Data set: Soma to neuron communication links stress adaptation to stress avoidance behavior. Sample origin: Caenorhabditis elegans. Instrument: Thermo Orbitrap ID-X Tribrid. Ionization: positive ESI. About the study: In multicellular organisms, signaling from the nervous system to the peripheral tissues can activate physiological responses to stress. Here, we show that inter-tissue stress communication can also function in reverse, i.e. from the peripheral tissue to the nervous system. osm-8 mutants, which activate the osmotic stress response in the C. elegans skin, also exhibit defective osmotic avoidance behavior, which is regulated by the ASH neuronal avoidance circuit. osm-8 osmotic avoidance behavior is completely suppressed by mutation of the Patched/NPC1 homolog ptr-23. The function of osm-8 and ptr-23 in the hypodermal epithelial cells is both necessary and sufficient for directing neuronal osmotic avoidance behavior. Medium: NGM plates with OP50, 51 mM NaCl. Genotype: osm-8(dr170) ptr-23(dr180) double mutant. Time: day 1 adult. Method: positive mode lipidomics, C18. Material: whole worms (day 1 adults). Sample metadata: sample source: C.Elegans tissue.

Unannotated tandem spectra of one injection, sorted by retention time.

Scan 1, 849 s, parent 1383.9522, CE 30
ProductMz	Relative
188.8345	94
240.9633	82
400.1698	82
950.7347	100

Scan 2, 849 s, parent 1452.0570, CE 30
ProductMz	Relative
184.0730	100
185.0766	15
221.2044	13
227.8041	13
280.8896	14
787.6078	15

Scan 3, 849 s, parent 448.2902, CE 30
ProductMz	Relative
50.2905	73
58.0190	77
60.1603	79
62.6809	73
69.1270	70
103.7051	82
138.7472	82
145.7310	76
182.4097	75
182.4368	100

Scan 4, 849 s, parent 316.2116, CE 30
ProductMz	Relative
111.0444	100
138.6125	90
154.8986	100

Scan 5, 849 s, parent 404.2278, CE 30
ProductMz	Relative
94.6251	97
137.1176	94
152.1561	94
250.0565	100

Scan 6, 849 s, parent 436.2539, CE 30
ProductMz	Relative
60.4129	37
87.3737	35
90.6462	35
108.3407	34
149.0239	100
212.9397	34
425.7843	35

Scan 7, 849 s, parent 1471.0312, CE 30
ProductMz	Relative
162.0342	59
184.0734	75
341.3700	76
625.5172	100
808.5849	79
809.5984	91
1221.1771	68

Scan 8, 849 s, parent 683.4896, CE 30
ProductMz	Relative
440.2054	15
496.2701	37
497.2715	100
498.2740	79
552.3303	20
553.3349	84
554.3376	98
609.3955	43
610.3999	95
666.4658	35

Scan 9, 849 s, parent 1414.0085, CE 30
ProductMz	Relative
490.0967	91
949.7521	100

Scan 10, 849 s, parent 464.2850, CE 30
ProductMz	Relative
78.8531	97
102.9689	95
138.4796	100
200.0428	97

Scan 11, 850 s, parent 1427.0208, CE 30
ProductMz	Relative
182.1951	65
184.0730	100
289.3768	70

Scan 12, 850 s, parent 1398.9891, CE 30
ProductMz	Relative
145.9477	98
160.9802	92
185.9096	100
492.0836	94

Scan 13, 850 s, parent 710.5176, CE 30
ProductMz	Relative
441.2113	19
496.2696	47
497.2718	100
498.2748	56
552.3303	29
553.3342	73
554.3381	85
609.3976	59
610.3992	91
666.4642	56

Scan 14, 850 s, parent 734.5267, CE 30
ProductMz	Relative
97.1016	21
101.0870	21
109.1007	34
113.9487	29
156.1408	22
184.0741	85
346.9749	19
605.5486	100

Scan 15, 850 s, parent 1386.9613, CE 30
ProductMz	Relative
315.1135	41
551.3287	64
552.3304	93
607.4047	100
663.4578	76
664.4560	66
1118.5266	53

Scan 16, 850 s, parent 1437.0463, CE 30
ProductMz	Relative
184.0732	100
185.8349	19
545.7546	16
1196.7218	15

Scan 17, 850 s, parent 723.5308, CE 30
ProductMz	Relative
440.2075	11
495.2627	56
496.2664	91
551.3242	53
552.3318	100
607.3934	41
608.3923	88
663.4542	14
664.4581	61

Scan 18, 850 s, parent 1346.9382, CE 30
ProductMz	Relative
496.2683	19
497.2719	15
552.3322	24
553.3347	22
608.3937	20
609.3970	25
610.4010	13
664.4589	13
665.4608	19
685.4352	100

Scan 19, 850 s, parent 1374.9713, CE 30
ProductMz	Relative
496.2720	83
497.2723	45
552.3329	95
553.3320	48
608.3965	91
609.4020	100
610.4020	56
664.4622	46
665.4629	76
666.4670	73

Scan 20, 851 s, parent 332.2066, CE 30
ProductMz	Relative
57.0809	93
199.4730	100

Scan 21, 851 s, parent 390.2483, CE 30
ProductMz	Relative
97.2555	11
114.5253	11
149.0232	100
167.0333	15
248.9810	14

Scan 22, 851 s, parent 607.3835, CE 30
ProductMz	Relative
383.1403	10
439.2026	38
495.2649	100
496.2686	5
551.3278	29

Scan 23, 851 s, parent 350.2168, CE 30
ProductMz	Relative
57.7915	85
59.6495	93
60.4174	93
63.9453	85
73.1519	88
88.8161	100
99.7595	97
211.0060	93
234.5217	85
303.6021	98

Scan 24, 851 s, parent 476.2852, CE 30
ProductMz	Relative
54.2172	90
143.9382	77
191.4582	91
300.3387	81
370.4897	100

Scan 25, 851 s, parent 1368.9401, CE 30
ProductMz	Relative
321.2023	5
439.2052	8
454.3226	6
495.2673	69
551.3282	74
607.3912	100
608.3904	11
663.4529	79
1058.7880	6

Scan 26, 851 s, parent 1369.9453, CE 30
ProductMz	Relative
439.2035	7
495.2653	61
551.3281	87
552.3341	7
607.3911	100
608.3934	9
663.4535	83
664.4563	9

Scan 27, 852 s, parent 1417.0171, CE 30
ProductMz	Relative
211.0665	20
246.0348	19
578.7803	20
611.5383	51
612.5468	100
613.5479	59
634.9918	19

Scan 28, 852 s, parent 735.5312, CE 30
ProductMz	Relative
81.9354	52
132.1592	59
280.2643	53
495.2605	68
502.0489	59
551.3331	75
552.6845	64
606.5533	100
607.3911	66

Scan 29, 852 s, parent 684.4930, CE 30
ProductMz	Relative
361.2729	77
363.2887	78
497.2709	66
498.2742	100
499.2748	62
553.3353	65
554.3331	88
555.3394	74
610.4050	72
611.4026	93

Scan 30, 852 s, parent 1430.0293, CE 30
ProductMz	Relative
203.1794	7
341.3048	34
627.5344	100
628.5355	17
